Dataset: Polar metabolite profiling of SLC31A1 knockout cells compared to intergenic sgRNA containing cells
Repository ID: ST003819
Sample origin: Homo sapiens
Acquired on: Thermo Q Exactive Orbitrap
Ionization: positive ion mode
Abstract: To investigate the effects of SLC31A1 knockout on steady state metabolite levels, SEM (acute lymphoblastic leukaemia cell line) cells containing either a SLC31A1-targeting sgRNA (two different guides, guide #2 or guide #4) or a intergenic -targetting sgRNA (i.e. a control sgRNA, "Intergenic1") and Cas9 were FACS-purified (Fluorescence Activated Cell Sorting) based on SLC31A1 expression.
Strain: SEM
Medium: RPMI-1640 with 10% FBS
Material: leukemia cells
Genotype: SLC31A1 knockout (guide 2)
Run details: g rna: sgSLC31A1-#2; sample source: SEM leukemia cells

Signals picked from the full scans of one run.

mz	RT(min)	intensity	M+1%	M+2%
396.848	18.42	5.6e5	-	-
462.820	18.42	3.8e5	-	-
502.812	18.42	2.5e5	-	-
568.783	18.42	2.2e5	-	-
418.856	18.42	1.4e5	-	-
608.776	18.42	1.3e5	-	-
440.837	18.42	1.2e5	-	-
412.822	18.46	3.2e5	-	-
584.757	18.46	1.4e5	-	-
518.786	18.46	1.3e5	-	-
372.829	18.48	4.2e5	-	-
478.794	18.48	2.7e5	-	-
600.732	18.48	1.1e5	-	-
434.830	18.48	1.0e5	-	-
266.865	18.50	1.0e6	-	-
306.858	18.50	7.3e5	-	-
494.768	18.50	1.9e5	-	-
350.847	18.50	1.3e5	-	-
308.856	18.50	1.1e5	-	-
534.760	18.50	1.0e5	-	-
200.894	18.52	4.6e5	-	-
428.795	18.52	2.3e5	-	-
268.863	18.52	1.6e5	-	-
510.742	18.52	1.4e5	-	-
388.803	18.54	3.2e5	-	-
80.954	18.54	1.2e5	-	-
322.832	18.56	5.4e5	-	-
404.777	18.56	2.4e5	-	-
366.821	18.56	1.0e5	-	-
282.839	18.58	8.4e5	-	-
284.837	18.58	1.9e5	-	-
444.770	18.58	1.8e5	-	-
324.829	18.58	1.1e5	-	-
332.162	18.60	3.5e5	-	-
243.980	18.62	6.6e5	-	-
96.928	18.62	4.2e5	-	-
216.868	18.62	2.9e5	-	-
237.196	18.62	9.7e4	-	-
252.048	18.64	3.6e5	10	-
198.923	18.64	2.2e5	-	-
210.089	18.64	1.9e5	-	-
526.716	18.64	1.2e5	-	-
340.803	18.64	1.1e5	-	-
245.979	18.64	1.0e5	-	-
300.811	18.66	1.5e5	-	-
314.787	18.66	1.4e5	-	-
542.690	18.66	1.1e5	-	-
298.813	18.68	5.6e5	-	-
338.805	18.68	3.8e5	-	-
421.173	18.68	1.4e5	-	-
436.725	18.68	9.6e4	-	-
277.095	18.70	3.2e5	13	12
251.054	18.70	3.1e5	12	-
354.779	18.70	1.8e5	-	-
420.751	18.70	1.7e5	-	-
460.744	18.72	1.3e5	-	-
382.795	18.74	1.2e5	-	-
429.239	18.80	1.0e5	-	-
90.091	18.88	1.1e5	-	-
172.133	18.90	9.4e5	-	-
372.829	18.90	2.3e5	-	-
494.767	18.90	1.0e5	-	-
412.822	18.94	1.4e5	-	-
250.892	18.98	5.0e5	-	-
290.884	19.00	4.0e5	-	-
356.855	19.00	1.8e5	-	-
396.848	19.00	1.2e5	-	-
172.133	19.04	9.5e5	-	-
234.918	19.07	3.2e5	-	-
274.910	19.09	2.4e5	-	-
220.133	19.09	1.0e5	-	-
340.881	19.13	9.4e4	-	-
149.060	19.15	1.0e5	-	-
202.918	19.21	1.1e5	-	-
277.199	19.25	2.2e5	-	-
173.137	19.27	1.2e5	-	-
296.926	19.33	2.2e5	-	-
168.946	19.33	1.5e5	-	-
173.117	19.33	1.4e5	-	-
184.073	19.33	9.8e4	-	-
218.949	19.35	1.0e5	-	-
212.103	19.37	1.2e5	-	-
198.112	19.37	9.8e4	-	-
390.877	19.41	1.2e5	-	-
378.874	19.45	1.1e5	-	-
139.050	19.49	1.2e5	-	-
186.944	19.51	1.7e5	13	-
172.133	19.54	9.8e5	-	-
161.096	19.56	1.6e5	-	-
343.144	19.56	9.5e4	29	-
168.069	19.58	1.2e5	-	-
149.023	19.66	8.4e5	-	-
190.107	19.72	3.9e5	-	-
400.243	19.72	1.3e5	-	-
162.076	19.74	1.7e5	-	-
274.944	19.76	1.1e5	-	-
120.024	19.76	9.8e4	-	-
276.195	19.78	1.1e6	-	-
316.188	19.80	1.8e5	-	-
86.060	19.82	1.8e5	-	-
